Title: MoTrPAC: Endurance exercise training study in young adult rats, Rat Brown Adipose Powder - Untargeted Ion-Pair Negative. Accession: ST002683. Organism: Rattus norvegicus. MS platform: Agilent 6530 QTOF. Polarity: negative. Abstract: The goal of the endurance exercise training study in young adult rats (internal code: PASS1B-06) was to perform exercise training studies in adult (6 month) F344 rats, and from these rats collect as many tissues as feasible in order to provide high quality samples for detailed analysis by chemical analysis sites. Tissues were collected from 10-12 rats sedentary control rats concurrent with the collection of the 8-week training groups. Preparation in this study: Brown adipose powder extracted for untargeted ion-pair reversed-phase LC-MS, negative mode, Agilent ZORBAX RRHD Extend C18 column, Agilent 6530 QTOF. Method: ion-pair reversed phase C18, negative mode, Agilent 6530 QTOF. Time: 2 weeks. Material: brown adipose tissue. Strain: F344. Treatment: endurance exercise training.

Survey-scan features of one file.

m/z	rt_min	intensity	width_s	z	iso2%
333.120	1.43	2.8e3	6	-	-
112.988	1.44	7.4e3	10	-	-
314.028	1.44	6.7e3	15	-	-
359.157	1.44	6.0e3	4	-	-
647.163	1.44	6.0e3	7	-	-
406.149	1.44	5.8e3	6	-	-
129.019	1.44	5.2e3	9	-	-
214.181	1.44	3.8e3	9	-	-
232.012	1.44	3.5e3	11	-	-
287.009	1.44	3.4e3	9	-	-
111.009	1.44	3.3e3	9	-	-
408.146	1.44	3.1e3	5	-	-
388.176	1.44	3.0e3	7	-	-
260.149	1.44	2.8e3	8	-	-
96.970	1.44	2.7e3	12	-	-
368.078	1.44	2.7e3	6	-	-
462.138	1.44	2.4e3	9	-	-
279.073	1.46	1.2e4	10	1	-
255.132	1.46	1.0e4	6	-	-
173.009	1.46	9.0e3	12	-	-
296.135	1.46	7.7e3	10	-	-
121.088	1.46	6.8e3	8	-	-
349.091	1.46	6.6e3	7	-	-
99.009	1.46	5.9e3	11	-	-
331.118	1.46	5.8e3	9	-	-
418.136	1.46	4.3e3	8	1	-
448.092	1.46	3.8e3	13	-	-
431.094	1.46	3.5e3	9	-	-
351.090	1.46	3.2e3	7	-	-
313.011	1.46	2.8e3	11	-	-
611.143	1.46	2.8e3	12	-	-
488.152	1.46	2.8e3	6	-	-
289.071	1.46	2.6e3	8	-	-
412.117	1.48	4.7e3	8	-	-
356.065	1.48	4.5e3	8	-	-
226.083	1.48	3.9e3	6	-	-
413.123	1.48	3.5e3	8	-	-
377.043	1.48	2.9e3	11	1	-
361.076	1.48	2.8e3	10	-	-
337.135	1.48	2.6e3	8	-	-
198.074	1.49	1.1e4	10	-	-
274.061	1.49	8.6e3	9	1	-
355.060	1.49	4.4e3	10	-	-
298.001	1.49	2.7e3	7	-	-
495.125	1.49	2.4e3	9	-	-
292.033	1.51	4.7e3	11	-	-
142.999	1.51	4.2e3	13	-	-
456.040	1.51	2.6e3	10	-	-
239.115	1.51	2.4e3	16	-	-
669.143	1.56	3.2e3	14	-	-
810.163	1.56	3.0e3	14	1	-
486.078	1.58	4.7e3	15	1	-
788.182	1.59	3.6e3	9	-	-
951.182	1.59	3.0e3	8	-	-
281.031	1.61	1.0e4	8	-	-
605.116	1.61	6.5e3	9	1	-
222.015	1.61	5.6e3	20	-	-
627.097	1.61	4.5e3	16	-	-
320.075	1.61	3.8e3	19	-	-
768.116	1.61	3.8e3	8	-	-
303.013	1.63	1.3e4	10	1	-
318.985	1.63	3.2e3	17	-	-
790.096	1.63	2.5e3	13	-	-
909.134	1.63	2.4e3	8	-	-
444.032	1.64	7.6e3	8	-	-
337.956	1.64	4.4e3	9	1	-
298.003	1.64	4.1e3	10	-	-
255.952	1.64	3.9e3	11	-	-
239.939	1.64	2.9e3	6	-	-
352.020	1.64	2.8e3	10	-	-
607.032	1.64	2.5e3	9	-	-
383.097	1.66	4.6e3	6	-	-
401.986	1.66	4.1e3	12	-	-
466.013	1.66	4.0e3	8	1	-
379.000	1.66	3.5e3	10	-	-
460.002	1.66	3.5e3	9	-	-
474.141	1.66	3.3e3	6	-	-
287.007	1.66	3.2e3	12	-	-
385.016	1.66	2.7e3	9	-	-
319.983	1.68	7.2e3	11	-	-
333.120	1.68	3.0e3	9	-	-
286.983	1.71	3.8e3	9	-	-
274.021	1.71	2.4e3	11	-	-
243.063	1.73	7.3e3	8	-	-
269.010	1.73	3.6e3	8	-	-
245.031	1.74	3.4e3	7	-	-
308.966	1.74	3.1e3	9	-	-
193.023	1.74	3.0e3	8	-	-
282.053	1.76	5.9e3	5	-	-
358.039	1.76	2.6e3	6	-	-
328.107	1.79	1.1e4	8	-	-
312.050	1.79	5.8e3	9	-	-
295.040	1.79	5.4e3	8	-	-
415.032	1.79	2.8e3	7	-	-
477.065	1.81	8.8e3	7	1	-
406.009	1.81	6.8e3	10	-	-
324.006	1.81	6.5e3	10	1	68
488.011	1.81	6.2e3	12	1	65
211.001	1.81	5.7e3	13	-	-
311.046	1.81	4.6e3	10	-	-
408.005	1.81	4.1e3	11	-	-
263.985	1.81	4.0e3	9	-	-
483.082	1.81	2.9e3	6	-	-
566.095	1.81	2.8e3	6	-	-
565.994	1.81	2.8e3	14	-	-
393.047	1.81	2.8e3	11	-	-
553.047	1.81	2.5e3	8	-	-
395.062	1.83	1.0e4	7	1	-
559.068	1.83	5.4e3	7	-	-
394.052	1.83	4.0e3	10	-	-
577.041	1.83	3.9e3	8	-	-
413.034	1.83	3.8e3	8	-	-
233.022	1.83	3.7e3	12	-	-
464.021	1.83	3.6e3	11	-	-
495.038	1.83	3.4e3	11	1	74
646.002	1.83	3.3e3	8	-	-
484.089	1.83	3.3e3	7	-	-
546.025	1.83	3.1e3	9	-	-
483.988	1.83	3.0e3	29	-	-
476.057	1.83	3.0e3	10	-	-
287.962	1.83	2.9e3	7	-	-
453.029	1.83	2.9e3	9	-	-
653.025	1.83	2.5e3	7	-	-
470.038	1.84	8.4e3	10	-	-
481.991	1.84	4.4e3	16	-	-
401.079	1.84	4.3e3	8	-	-
563.996	1.84	4.2e3	12	-	-
552.042	1.84	3.9e3	10	-	-
286.104	1.84	3.9e3	8	-	-
206.010	1.86	4.4e3	24	-	-
570.014	1.86	3.2e3	12	-	-
223.020	1.88	3.4e3	23	-	-
334.977	1.91	2.4e3	9	-	-
478.985	1.93	3.6e3	8	-	-
436.948	1.93	2.6e3	16	-	-
382.012	1.94	2.6e3	20	-	-
281.997	1.94	2.5e3	26	-	-
305.023	1.96	4.7e3	19	-	-
434.952	1.96	4.3e3	18	-	-
218.007	1.96	3.9e3	19	-	-
61.989	1.96	3.8e3	21	-	-
505.000	1.96	3.1e3	20	-	-
378.905	1.96	3.0e3	14	-	-
210.923	1.96	2.4e3	18	-	-
236.971	1.98	9.4e3	30	1	24
270.943	1.98	2.9e3	14	-	-
494.941	1.98	2.8e3	16	-	-
714.961	1.98	2.8e3	8	-	-
469.028	1.98	2.6e3	15	-	-
392.966	1.99	7.2e3	21	1	-
580.982	1.99	4.0e3	15	-	-
598.958	1.99	3.0e3	17	-	-
232.999	1.99	2.8e3	9	-	-
632.956	1.99	2.7e3	19	-	-
528.005	1.99	2.5e3	21	-	-
398.982	2.01	1.2e4	19	1	-
556.972	2.01	1.0e4	18	1	51
576.941	2.01	3.6e3	19	1	-
374.926	2.01	2.8e3	20	-	-
658.947	2.01	2.6e3	16	1	-
578.957	2.01	2.4e3	16	-	-
703.003	2.01	2.4e3	16	-	-
518.951	2.01	2.4e3	13	-	-
474.969	2.02	9.4e3	18	1	48
638.974	2.02	6.8e3	16	-	-
482.983	2.02	5.3e3	18	-	-
516.955	2.02	4.7e3	18	-	-
414.975	2.02	4.3e3	11	-	-
364.001	2.02	3.2e3	18	-	-
614.929	2.02	3.0e3	15	-	-
627.017	2.02	2.9e3	16	-	-
252.969	2.02	2.9e3	13	-	-
450.923	2.02	2.4e3	9	-	-
463.012	2.04	1.3e4	17	-	-
316.979	2.04	9.3e3	25	-	-
456.997	2.04	8.8e3	16	-	-
375.020	2.04	7.5e3	9	-	-
416.977	2.04	5.8e3	14	-	-
574.952	2.04	4.7e3	18	-	-
478.995	2.04	3.8e3	10	-	-
592.939	2.04	3.5e3	16	-	-
321.018	2.04	3.5e3	10	-	-
293.021	2.04	3.5e3	11	-	-
340.995	2.04	3.2e3	17	-	-
446.003	2.04	2.8e3	20	-	-
296.901	2.04	2.6e3	16	-	-
674.938	2.04	2.6e3	17	-	-
545.016	2.06	5.7e3	14	-	-
498.981	2.06	4.4e3	18	-	-
492.953	2.06	3.9e3	14	-	-
318.976	2.06	3.6e3	27	-	-
315.002	2.06	3.5e3	11	-	-
394.962	2.06	3.3e3	19	-	-
334.973	2.06	3.1e3	14	-	-
614.984	2.06	2.9e3	15	-	-
235.979	2.06	2.7e3	23	-	-
560.994	2.06	2.6e3	6	-	-
539.000	2.07	8.2e3	16	-	-
397.004	2.07	6.7e3	12	-	-
400.979	2.07	5.3e3	18	-	-
332.976	2.07	4.6e3	11	-	-
656.953	2.07	4.2e3	17	-	-
422.998	2.07	4.2e3	16	-	-
490.965	2.07	3.8e3	9	-	-
232.870	2.07	3.3e3	17	-	-
720.976	2.07	3.2e3	15	-	-
732.934	2.07	2.9e3	15	-	-
572.961	2.07	2.8e3	11	-	-
146.966	2.07	2.8e3	22	-	-
532.924	2.07	2.8e3	19	-	-
616.929	2.07	2.6e3	15	-	-
722.970	2.07	2.4e3	16	-	-
374.993	2.09	1.2e4	18	-	-
480.985	2.09	1.0e4	19	1	-
135.031	2.09	9.8e3	13	-	-
621.001	2.09	5.2e3	16	-	-
250.972	2.09	5.2e3	10	-	-
562.988	2.09	4.9e3	18	-	-
143.991	2.09	4.7e3	19	-	-
387.027	2.09	4.6e3	25	-	-
510.937	2.09	4.3e3	15	-	-
640.970	2.09	3.1e3	17	-	-
410.942	2.09	2.7e3	22	-	-
554.985	2.09	2.5e3	6	-	-
256.094	2.11	2.8e3	17	-	-
442.040	2.12	3.3e3	8	-	-
378.011	2.14	3.0e3	12	-	-
166.051	2.14	2.5e3	9	-	-
338.056	2.16	8.9e3	12	-	-
262.070	2.16	6.0e3	12	-	-
420.059	2.16	5.3e3	8	-	-
460.011	2.16	2.7e3	6	-	-
284.052	2.16	2.7e3	7	-	-
491.133	2.17	6.3e3	12	1	-
405.105	2.17	2.9e3	9	-	-
202.047	2.17	2.8e3	11	-	-
497.149	2.17	2.6e3	10	-	-
473.059	2.17	2.5e3	15	-	-
568.224	2.19	4.5e3	8	-	-
356.029	2.19	3.6e3	12	-	-
509.105	2.19	3.2e3	11	-	-
467.045	2.19	2.8e3	13	-	-
436.241	2.21	9.5e3	7	-	-
530.192	2.21	7.0e3	8	-	-
562.205	2.21	6.5e3	9	1	-
427.101	2.21	5.6e3	8	-	-
448.195	2.21	4.5e3	6	1	57
651.251	2.21	3.6e3	4	-	-
469.134	2.21	3.2e3	9	-	-
492.240	2.21	2.8e3	7	-	-
361.141	2.21	2.7e3	8	-	-
451.162	2.21	2.6e3	13	-	-
548.153	2.21	2.5e3	7	-	-
586.183	2.21	2.4e3	5	-	-
480.202	2.22	1.2e4	7	1	-
409.129	2.22	9.3e3	10	1	-
430.223	2.22	8.9e3	7	1	-
486.220	2.22	8.7e3	8	1	-
289.184	2.22	8.6e3	8	-	-
518.245	2.22	6.7e3	6	1	-
189.097	2.22	5.7e3	9	-	-
360.131	2.22	5.6e3	8	-	-
498.174	2.22	5.1e3	7	1	52
633.279	2.22	5.1e3	6	1	-
639.298	2.22	4.9e3	6	-	-
339.163	2.22	4.2e3	7	-	-
1072.030	2.22	4.0e3	4	-	-
580.170	2.22	3.8e3	9	-	-
683.264	2.22	3.6e3	5	-	-
392.152	2.22	3.6e3	8	-	-
429.098	2.22	3.4e3	14	-	-
342.172	2.22	3.3e3	7	-	-
398.062	2.22	2.9e3	11	-	-
689.285	2.22	2.7e3	8	-	-
119.036	2.22	2.7e3	6	-	-
449.083	2.22	2.6e3	8	-	-
520.158	2.22	2.5e3	7	-	-
504.194	2.22	2.4e3	5	-	-
1051.090	2.24	9.4e3	4	-	-
304.102	2.24	8.5e3	13	-	-
1062.019	2.24	7.7e3	4	-	-
1079.941	2.24	6.8e3	5	-	-
955.971	2.24	6.6e3	4	-	-
1035.936	2.24	6.5e3	4	-	-
415.146	2.24	6.1e3	10	-	-
1045.010	2.24	5.7e3	4	-	-
536.209	2.24	4.3e3	5	-	-
327.062	2.24	3.2e3	9	-	-
733.245	2.24	3.1e3	8	-	-
457.180	2.24	2.8e3	14	-	-
354.083	2.26	4.2e3	11	-	-
236.003	2.26	3.2e3	12	-	-
325.041	2.29	5.2e3	8	-	-
556.972	2.31	3.4e3	6	-	-
326.988	2.31	2.6e3	7	-	-
616.089	2.32	2.6e3	6	-	-
380.091	2.32	2.5e3	14	-	-
634.065	2.32	2.4e3	12	-	-
470.056	2.34	7.7e3	25	-	-
218.111	2.34	4.3e3	14	-	-
472.053	2.34	3.2e3	25	-	-
289.080	2.34	3.1e3	21	-	-
611.176	2.34	2.8e3	12	-	-
447.172	2.36	1.3e4	12	-	-
442.156	2.36	4.4e3	12	-	-
517.139	2.36	4.0e3	20	-	-
599.142	2.36	3.9e3	23	1	-
547.150	2.36	3.4e3	11	-	-
271.005	2.36	2.6e3	10	-	-
457.125	2.36	2.5e3	19	-	-
469.139	2.36	2.4e3	4	-	-
505.086	2.36	2.4e3	16	-	-
417.066	2.37	9.3e3	10	1	-
388.052	2.37	8.9e3	25	1	-
600.250	2.37	6.5e3	10	-	-
617.114	2.37	4.8e3	19	1	-
465.145	2.37	4.8e3	10	-	-
529.177	2.37	4.8e3	21	-	-
747.307	2.37	4.4e3	9	-	-
517.040	2.37	4.1e3	12	-	-
378.126	2.37	3.7e3	8	-	-
770.189	2.37	3.0e3	11	-	-
771.301	2.37	2.9e3	7	-	-
753.329	2.37	2.7e3	7	-	-
441.257	2.37	2.5e3	5	-	-
306.050	2.39	1.1e4	21	-	-
594.230	2.39	1.0e4	10	1	-
277.084	2.39	9.6e3	10	-	-
612.203	2.39	9.2e3	10	1	38
423.084	2.39	8.9e3	9	1	-
588.114	2.39	8.1e3	7	1	51
689.297	2.39	5.2e3	7	-	-
435.038	2.39	5.0e3	8	-	-
618.222	2.39	4.5e3	10	-	-
748.416	2.39	4.5e3	6	-	-
907.426	2.39	4.3e3	6	-	-
836.352	2.39	4.3e3	6	-	-
453.198	2.39	4.1e3	9	-	-
308.046	2.39	4.0e3	13	-	-
534.214	2.39	3.7e3	5	-	-
670.214	2.39	3.4e3	10	-	-
830.331	2.39	3.3e3	6	-	-
460.128	2.39	3.1e3	10	-	-
288.181	2.39	3.0e3	4	-	-
528.197	2.39	2.9e3	7	-	-
606.279	2.39	2.9e3	6	-	-
841.264	2.39	2.9e3	8	-	-
295.204	2.39	2.9e3	5	-	-
380.129	2.39	2.7e3	6	-	-
607.292	2.41	1.2e4	6	1	38
396.139	2.41	1.2e4	12	-	-
136.108	2.41	1.1e4	8	-	-
310.151	2.41	1.1e4	8	-	-
683.275	2.41	1.0e4	7	1	46
742.397	2.41	1.0e4	6	1	-
736.377	2.41	9.9e3	6	1	-
454.216	2.41	9.8e3	7	-	-
595.339	2.41	9.2e3	6	-	-
754.349	2.41	8.4e3	6	1	45
671.322	2.41	8.4e3	8	1	-
536.220	2.41	7.5e3	8	1	41
379.120	2.41	6.6e3	8	-	-
215.065	2.41	6.5e3	10	-	-
371.188	2.41	5.8e3	9	-	-
576.161	2.41	5.6e3	8	1	-
760.369	2.41	5.5e3	6	1	42
561.171	2.41	4.8e3	9	1	55
818.380	2.41	4.8e3	7	1	-
748.322	2.41	4.8e3	6	-	-
452.209	2.41	4.7e3	5	-	-
765.279	2.41	4.6e3	10	1	57
889.453	2.41	4.3e3	6	-	-
688.188	2.41	4.1e3	10	-	-
456.213	2.41	4.0e3	6	-	-
605.286	2.41	3.9e3	6	-	-
110.025	2.41	3.9e3	12	-	-
594.134	2.41	3.8e3	8	-	-
613.312	2.41	3.7e3	5	-	-
445.194	2.41	3.7e3	5	-	-
759.261	2.41	3.7e3	8	-	-
677.254	2.41	3.6e3	8	-	-
375.010	2.41	3.5e3	6	-	-
432.031	2.41	3.5e3	7	-	-
895.472	2.41	3.5e3	6	-	-
824.400	2.41	3.4e3	7	-	-
677.342	2.41	3.4e3	8	-	-
451.203	2.41	3.3e3	5	-	-
558.164	2.41	3.2e3	8	-	-
179.056	2.41	3.2e3	22	-	-
747.210	2.41	3.0e3	6	-	-
741.287	2.41	3.0e3	7	-	-
691.294	2.41	3.0e3	6	-	-
730.359	2.41	2.9e3	6	-	-
842.373	2.41	2.8e3	6	-	-
429.103	2.41	2.8e3	10	-	-
435.240	2.41	2.8e3	5	-	-
913.446	2.41	2.8e3	4	-	-
577.219	2.41	2.7e3	7	-	-
812.363	2.41	2.7e3	6	-	-
700.228	2.41	2.7e3	8	-	-
